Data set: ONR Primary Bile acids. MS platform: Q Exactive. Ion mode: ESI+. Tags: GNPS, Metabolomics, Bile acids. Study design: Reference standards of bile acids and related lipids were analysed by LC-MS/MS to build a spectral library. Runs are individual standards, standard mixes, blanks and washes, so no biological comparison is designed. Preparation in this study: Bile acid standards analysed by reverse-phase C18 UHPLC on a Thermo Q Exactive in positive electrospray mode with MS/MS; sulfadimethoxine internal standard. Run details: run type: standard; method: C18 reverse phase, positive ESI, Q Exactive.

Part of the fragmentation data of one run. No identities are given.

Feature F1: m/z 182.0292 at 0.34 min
mz=80.9454 intensity=0.026 | mz=84.9598 intensity=0.026 | mz=97.9684 intensity=0.030 | mz=113.9637 intensity=0.184 | mz=116.9653 intensity=0.129 | mz=116.9732 intensity=0.036 | mz=118.9669 intensity=0.031 | mz=123.0418 intensity=0.029 | mz=130.9815 intensity=0.212 | mz=131.9743 intensity=0.128 | mz=141.9600 intensity=0.037 | mz=144.9973 intensity=0.162 | mz=156.9980 intensity=0.083 | mz=159.0132 intensity=1.000 | mz=159.9696 intensity=0.057 | mz=160.0141 intensity=0.054

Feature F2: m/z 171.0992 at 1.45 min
mz=71.9298 intensity=0.050 | mz=84.9601 intensity=0.032 | mz=88.9527 intensity=0.059 | mz=89.0713 intensity=0.037 | mz=89.9398 intensity=0.183 | mz=97.0077 intensity=0.082 | mz=99.0042 intensity=0.024 | mz=107.9504 intensity=0.195 | mz=118.1581 intensity=0.027 | mz=124.9258 intensity=0.024 | mz=125.9607 intensity=0.187 | mz=127.9890 intensity=0.031 | mz=130.0081 intensity=0.038 | mz=130.9664 intensity=0.409 | mz=148.0184 intensity=0.088 | mz=148.9270 intensity=0.025 | mz=148.9770 intensity=1.000 | mz=153.8678 intensity=0.028 | mz=171.0989 intensity=0.062

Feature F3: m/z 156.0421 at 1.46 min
mz=53.9019 intensity=0.040 | mz=56.9652 intensity=0.069 | mz=64.9657 intensity=0.034 | mz=67.0520 intensity=0.038 | mz=72.9374 intensity=0.577 | mz=73.9377 intensity=0.044 | mz=74.0968 intensity=0.214 | mz=74.9378 intensity=0.120 | mz=90.9477 intensity=0.197 | mz=96.9692 intensity=0.043 | mz=102.9684 intensity=0.043 | mz=108.0115 intensity=0.040 | mz=113.9637 intensity=0.763 | mz=114.9660 intensity=0.099 | mz=115.9642 intensity=0.380 | mz=122.8926 intensity=0.040 | mz=130.0630 intensity=0.192 | mz=131.9743 intensity=0.268 | mz=133.9745 intensity=0.087 | mz=156.0422 intensity=1.000

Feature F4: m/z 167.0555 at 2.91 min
mz=56.9652 intensity=0.020 | mz=84.9598 intensity=1.000 | mz=102.9702 intensity=0.168 | mz=120.9811 intensity=0.048 | mz=125.9860 intensity=0.031 | mz=143.9967 intensity=0.046 | mz=149.0449 intensity=0.144 | mz=151.0245 intensity=0.042 | mz=167.0555 intensity=0.453

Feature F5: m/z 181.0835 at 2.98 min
mz=54.0579 intensity=0.051 | mz=56.9653 intensity=1.000 | mz=74.0967 intensity=0.061 | mz=97.9916 intensity=0.300 | mz=116.0019 intensity=0.135 | mz=116.9719 intensity=0.495 | mz=123.0420 intensity=0.127 | mz=134.0122 intensity=0.064 | mz=135.0079 intensity=0.060 | mz=139.9877 intensity=0.073 | mz=140.0683 intensity=0.490 | mz=176.9801 intensity=0.144 | mz=181.0843 intensity=0.081

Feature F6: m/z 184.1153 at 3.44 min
mz=60.9581 intensity=0.150 | mz=61.0107 intensity=0.112 | mz=77.0056 intensity=0.103 | mz=79.0211 intensity=0.255 | mz=81.0700 intensity=0.207 | mz=84.9599 intensity=1.000 | mz=93.0366 intensity=0.142 | mz=95.0159 intensity=0.333 | mz=101.9499 intensity=0.135 | mz=102.9706 intensity=0.108 | mz=106.0704 intensity=0.060 | mz=119.9600 intensity=0.067 | mz=125.9865 intensity=0.065 | mz=135.8244 intensity=0.063 | mz=137.9706 intensity=0.081 | mz=143.9972 intensity=0.135 | mz=155.9814 intensity=0.091 | mz=161.0990 intensity=0.253 | mz=162.0077 intensity=0.128

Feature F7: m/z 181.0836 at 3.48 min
mz=56.9652 intensity=1.000 | mz=68.9042 intensity=0.052 | mz=97.9913 intensity=0.303 | mz=98.9760 intensity=0.060 | mz=116.0018 intensity=0.207 | mz=116.9719 intensity=0.495 | mz=123.0417 intensity=0.184 | mz=123.0806 intensity=0.102 | mz=139.9878 intensity=0.171 | mz=140.0680 intensity=0.621 | mz=163.0747 intensity=0.052 | mz=176.9806 intensity=0.165 | mz=181.0832 intensity=0.094

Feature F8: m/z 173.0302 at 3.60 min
mz=89.9399 intensity=0.063 | mz=97.0077 intensity=0.035 | mz=99.0032 intensity=0.153 | mz=104.0084 intensity=0.039 | mz=107.9504 intensity=0.056 | mz=122.0192 intensity=0.723 | mz=125.9609 intensity=0.063 | mz=130.9666 intensity=0.099 | mz=132.0034 intensity=0.155 | mz=148.9771 intensity=0.300 | mz=149.9408 intensity=0.032 | mz=150.0141 intensity=1.000 | mz=151.0176 intensity=0.018 | mz=173.0310 intensity=0.020

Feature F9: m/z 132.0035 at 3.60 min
mz=50.8956 intensity=0.024 | mz=60.9870 intensity=0.026 | mz=72.9374 intensity=0.442 | mz=73.0286 intensity=0.046 | mz=78.9966 intensity=0.028 | mz=88.0044 intensity=0.149 | mz=88.0232 intensity=0.031 | mz=89.0021 intensity=0.054 | mz=90.9033 intensity=0.029 | mz=90.9476 intensity=0.151 | mz=91.8696 intensity=0.030 | mz=93.0991 intensity=0.034 | mz=97.0088 intensity=0.131 | mz=98.0073 intensity=0.044 | mz=99.0033 intensity=0.426 | mz=108.9582 intensity=0.038 | mz=113.9636 intensity=0.243 | mz=122.0191 intensity=1.000

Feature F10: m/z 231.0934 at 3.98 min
mz=171.0568 intensity=0.151 | mz=185.1309 intensity=0.060 | mz=231.0936 intensity=1.000

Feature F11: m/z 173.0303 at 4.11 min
mz=77.0625 intensity=0.012 | mz=80.9929 intensity=0.026 | mz=85.9388 intensity=0.011 | mz=89.9400 intensity=0.032 | mz=97.0077 intensity=0.017 | mz=99.0034 intensity=0.122 | mz=104.0085 intensity=0.039 | mz=107.9504 intensity=0.036 | mz=122.0193 intensity=0.697 | mz=125.9612 intensity=0.045 | mz=130.9665 intensity=0.075 | mz=131.9301 intensity=0.020 | mz=132.0037 intensity=0.159 | mz=148.9771 intensity=0.174 | mz=149.9407 intensity=0.027 | mz=150.0143 intensity=1.000 | mz=173.0300 intensity=0.022

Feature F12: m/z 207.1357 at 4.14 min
mz=58.9583 intensity=0.023 | mz=84.9599 intensity=1.000 | mz=102.9702 intensity=0.193 | mz=118.8559 intensity=0.026 | mz=120.9810 intensity=0.052 | mz=125.9864 intensity=0.122 | mz=143.9969 intensity=0.283 | mz=149.0590 intensity=0.035 | mz=156.0450 intensity=0.030 | mz=184.9689 intensity=0.038 | mz=207.1364 intensity=0.089

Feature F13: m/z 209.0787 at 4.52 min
mz=79.1059 intensity=0.054 | mz=84.9599 intensity=1.000 | mz=102.9704 intensity=0.153 | mz=117.8602 intensity=0.071 | mz=117.9598 intensity=0.060 | mz=125.9862 intensity=0.132 | mz=143.9968 intensity=0.227 | mz=149.0601 intensity=0.093 | mz=165.1756 intensity=0.068 | mz=186.9656 intensity=0.092 | mz=209.0783 intensity=0.179

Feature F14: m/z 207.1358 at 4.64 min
mz=84.9599 intensity=1.000 | mz=102.9702 intensity=0.165 | mz=111.0545 intensity=0.024 | mz=115.9643 intensity=0.072 | mz=120.9811 intensity=0.025 | mz=125.9865 intensity=0.193 | mz=143.9968 intensity=0.289 | mz=149.0597 intensity=0.056 | mz=202.9626 intensity=0.036 | mz=204.9241 intensity=0.024 | mz=207.1367 intensity=0.065

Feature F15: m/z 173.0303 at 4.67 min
mz=80.9929 intensity=0.022 | mz=83.8652 intensity=0.012 | mz=89.9397 intensity=0.029 | mz=97.0075 intensity=0.018 | mz=99.0032 intensity=0.114 | mz=100.0323 intensity=0.015 | mz=102.0364 intensity=0.014 | mz=104.0086 intensity=0.030 | mz=122.0192 intensity=0.631 | mz=130.9664 intensity=0.060 | mz=132.0034 intensity=0.147 | mz=148.9773 intensity=0.132 | mz=149.9404 intensity=0.032 | mz=150.0143 intensity=1.000 | mz=166.1317 intensity=0.014 | mz=173.0297 intensity=0.017

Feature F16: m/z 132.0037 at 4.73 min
mz=72.9374 intensity=0.197 | mz=73.0288 intensity=0.125 | mz=80.9931 intensity=0.048 | mz=87.0428 intensity=0.029 | mz=88.0044 intensity=0.276 | mz=89.0021 intensity=0.099 | mz=90.9477 intensity=0.093 | mz=97.0090 intensity=0.185 | mz=98.0073 intensity=0.076 | mz=99.0033 intensity=0.455 | mz=104.0088 intensity=0.032 | mz=113.9640 intensity=0.073 | mz=122.0194 intensity=1.000 | mz=132.0040 intensity=0.046

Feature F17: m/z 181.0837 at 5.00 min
mz=56.9653 intensity=1.000 | mz=61.9346 intensity=0.024 | mz=63.0638 intensity=0.024 | mz=74.0968 intensity=0.043 | mz=74.9757 intensity=0.037 | mz=83.0494 intensity=0.027 | mz=97.9914 intensity=0.350 | mz=98.9613 intensity=0.041 | mz=116.0020 intensity=0.224 | mz=116.9719 intensity=0.410 | mz=123.0417 intensity=0.108 | mz=123.0805 intensity=0.074 | mz=134.0125 intensity=0.063 | mz=135.0076 intensity=0.035 | mz=139.9883 intensity=0.161 | mz=140.0683 intensity=0.374 | mz=164.8225 intensity=0.028 | mz=176.9803 intensity=0.066 | mz=181.0848 intensity=0.058

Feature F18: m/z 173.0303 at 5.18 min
mz=80.9929 intensity=0.021 | mz=89.9399 intensity=0.036 | mz=97.0081 intensity=0.026 | mz=99.0034 intensity=0.114 | mz=104.0082 intensity=0.023 | mz=122.0193 intensity=0.655 | mz=125.9611 intensity=0.022 | mz=130.9663 intensity=0.042 | mz=131.9295 intensity=0.018 | mz=132.0036 intensity=0.129 | mz=148.9775 intensity=0.099 | mz=149.9399 intensity=0.028 | mz=150.0143 intensity=1.000 | mz=151.0175 intensity=0.019 | mz=173.0300 intensity=0.031

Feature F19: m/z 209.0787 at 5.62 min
mz=84.9599 intensity=1.000 | mz=94.0048 intensity=0.061 | mz=95.0493 intensity=0.069 | mz=102.9705 intensity=0.155 | mz=117.9596 intensity=0.177 | mz=125.9865 intensity=0.119 | mz=143.9970 intensity=0.216 | mz=149.0599 intensity=0.129 | mz=186.9652 intensity=0.129 | mz=209.0790 intensity=0.084

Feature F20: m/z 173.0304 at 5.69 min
mz=62.0430 intensity=0.012 | mz=80.9931 intensity=0.014 | mz=89.9400 intensity=0.020 | mz=90.9035 intensity=0.029 | mz=97.0077 intensity=0.031 | mz=99.0033 intensity=0.109 | mz=104.0085 intensity=0.021 | mz=107.9506 intensity=0.019 | mz=122.0194 intensity=0.597 | mz=125.9610 intensity=0.023 | mz=130.9667 intensity=0.043 | mz=132.0037 intensity=0.140 | mz=145.0350 intensity=0.023 | mz=148.9773 intensity=0.093 | mz=149.9405 intensity=0.051 | mz=150.0143 intensity=1.000

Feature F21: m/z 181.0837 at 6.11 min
mz=56.9653 intensity=0.837 | mz=57.9354 intensity=0.056 | mz=78.9701 intensity=0.035 | mz=97.9913 intensity=0.320 | mz=98.9613 intensity=0.047 | mz=113.9640 intensity=0.072 | mz=116.0021 intensity=0.198 | mz=116.9719 intensity=1.000 | mz=123.0421 intensity=0.086 | mz=123.0803 intensity=0.072 | mz=139.9879 intensity=0.302 | mz=140.0683 intensity=0.526 | mz=181.0841 intensity=0.080

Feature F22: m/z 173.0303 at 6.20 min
mz=61.0063 intensity=0.019 | mz=80.9928 intensity=0.023 | mz=90.9031 intensity=0.047 | mz=97.0078 intensity=0.037 | mz=99.0034 intensity=0.123 | mz=100.0243 intensity=0.057 | mz=122.0193 intensity=0.679 | mz=130.9666 intensity=0.031 | mz=131.9294 intensity=0.027 | mz=132.0037 intensity=0.154 | mz=148.9772 intensity=0.070 | mz=149.9406 intensity=0.118 | mz=150.0143 intensity=1.000 | mz=173.0306 intensity=0.026

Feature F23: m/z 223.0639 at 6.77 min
mz=57.9083 intensity=0.231 | mz=176.9803 intensity=0.653 | mz=199.9964 intensity=1.000 | mz=223.0640 intensity=0.338

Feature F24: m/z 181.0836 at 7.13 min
mz=56.9653 intensity=0.700 | mz=57.9353 intensity=0.067 | mz=74.0967 intensity=0.054 | mz=91.8647 intensity=0.035 | mz=97.9913 intensity=0.225 | mz=98.9611 intensity=0.038 | mz=112.1187 intensity=0.032 | mz=113.9639 intensity=0.053 | mz=116.0018 intensity=0.091 | mz=116.9719 intensity=1.000 | mz=123.0415 intensity=0.107 | mz=123.0803 intensity=0.032 | mz=131.9749 intensity=0.046 | mz=139.9879 intensity=0.277 | mz=140.0681 intensity=0.326 | mz=181.0844 intensity=0.045

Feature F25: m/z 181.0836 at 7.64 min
mz=56.9653 intensity=0.343 | mz=57.9353 intensity=0.067 | mz=74.0968 intensity=0.052 | mz=97.9916 intensity=0.105 | mz=98.9614 intensity=0.096 | mz=113.9636 intensity=0.063 | mz=116.0019 intensity=0.087 | mz=116.9720 intensity=1.000 | mz=123.0420 intensity=0.063 | mz=139.9879 intensity=0.342 | mz=140.0683 intensity=0.380 | mz=181.0847 intensity=0.038

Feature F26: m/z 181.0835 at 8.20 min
mz=56.9653 intensity=0.099 | mz=57.9352 intensity=0.064 | mz=73.0323 intensity=0.021 | mz=74.0967 intensity=0.040 | mz=97.9919 intensity=0.025 | mz=98.9615 intensity=0.070 | mz=113.9639 intensity=0.061 | mz=116.9720 intensity=1.000 | mz=123.0418 intensity=0.072 | mz=123.0803 intensity=0.028 | mz=131.9745 intensity=0.035 | mz=139.9877 intensity=0.312 | mz=140.0682 intensity=0.303 | mz=152.1516 intensity=0.024 | mz=181.0839 intensity=0.047

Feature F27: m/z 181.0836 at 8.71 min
mz=53.0790 intensity=0.031 | mz=57.9288 intensity=0.028 | mz=57.9353 intensity=0.084 | mz=74.0968 intensity=0.076 | mz=82.0526 intensity=0.036 | mz=98.9616 intensity=0.055 | mz=113.9638 intensity=0.111 | mz=116.9720 intensity=1.000 | mz=119.8440 intensity=0.035 | mz=123.0418 intensity=0.065 | mz=139.0948 intensity=0.043 | mz=139.9879 intensity=0.261 | mz=140.0681 intensity=0.527 | mz=148.9618 intensity=0.044 | mz=178.9085 intensity=0.037

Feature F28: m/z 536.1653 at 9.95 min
mz=73.0471 intensity=0.210 | mz=91.0574 intensity=0.168 | mz=149.0449 intensity=0.262 | mz=150.0440 intensity=0.013 | mz=167.0555 intensity=0.378 | mz=168.0554 intensity=0.016 | mz=221.0843 intensity=0.034 | mz=223.0635 intensity=0.050 | mz=225.0432 intensity=0.067 | mz=239.0951 intensity=0.088 | mz=281.0508 intensity=0.135 | mz=282.0516 intensity=0.018 | mz=283.0303 intensity=0.062 | mz=299.0617 intensity=1.000 | mz=300.0622 intensity=0.116 | mz=344.9766 intensity=0.125 | mz=345.9774 intensity=0.016 | mz=359.0284 intensity=0.072 | mz=360.0290 intensity=0.012 | mz=415.0367 intensity=0.082 | mz=416.0363 intensity=0.016 | mz=503.1055 intensity=0.016

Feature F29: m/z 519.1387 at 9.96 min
mz=61.0108 intensity=0.012 | mz=73.0471 intensity=0.172 | mz=91.0574 intensity=0.371 | mz=149.0449 intensity=0.203 | mz=167.0555 intensity=0.545 | mz=168.0563 intensity=0.017 | mz=221.0847 intensity=0.021 | mz=223.0636 intensity=0.042 | mz=225.0422 intensity=0.074 | mz=239.0958 intensity=0.089 | mz=281.0508 intensity=0.115 | mz=283.0306 intensity=0.078 | mz=299.0618 intensity=1.000 | mz=300.0623 intensity=0.124 | mz=344.9762 intensity=0.169 | mz=345.9789 intensity=0.017 | mz=359.0269 intensity=0.080 | mz=400.0543 intensity=0.014 | mz=415.0367 intensity=0.071 | mz=458.7428 intensity=0.016

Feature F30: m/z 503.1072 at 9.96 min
mz=73.0471 intensity=0.211 | mz=75.0266 intensity=0.014 | mz=91.0574 intensity=0.392 | mz=91.8664 intensity=0.022 | mz=99.9229 intensity=0.016 | mz=149.0448 intensity=0.266 | mz=167.0554 intensity=0.741 | mz=168.0565 intensity=0.036 | mz=221.0837 intensity=0.032 | mz=239.0948 intensity=0.132 | mz=281.0500 intensity=0.109 | mz=283.0299 intensity=0.072 | mz=299.0617 intensity=1.000 | mz=300.0621 intensity=0.096 | mz=305.0330 intensity=0.019 | mz=344.9768 intensity=0.197 | mz=345.9774 intensity=0.029 | mz=359.0262 intensity=0.084 | mz=360.0294 intensity=0.020 | mz=415.0359 intensity=0.110

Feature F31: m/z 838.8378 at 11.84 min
mz=52.9768 intensity=0.043 | mz=77.0841 intensity=0.049 | mz=90.9768 intensity=0.413 | mz=91.8680 intensity=0.090 | mz=158.9642 intensity=0.479 | mz=226.9516 intensity=1.000 | mz=362.9261 intensity=0.201

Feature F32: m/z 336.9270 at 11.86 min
mz=59.0679 intensity=0.028 | mz=64.9778 intensity=1.000 | mz=69.9665 intensity=0.029 | mz=90.9767 intensity=0.063 | mz=123.0559 intensity=0.036 | mz=200.9520 intensity=0.180 | mz=207.8660 intensity=0.042 | mz=213.1138 intensity=0.149 | mz=256.9532 intensity=0.038
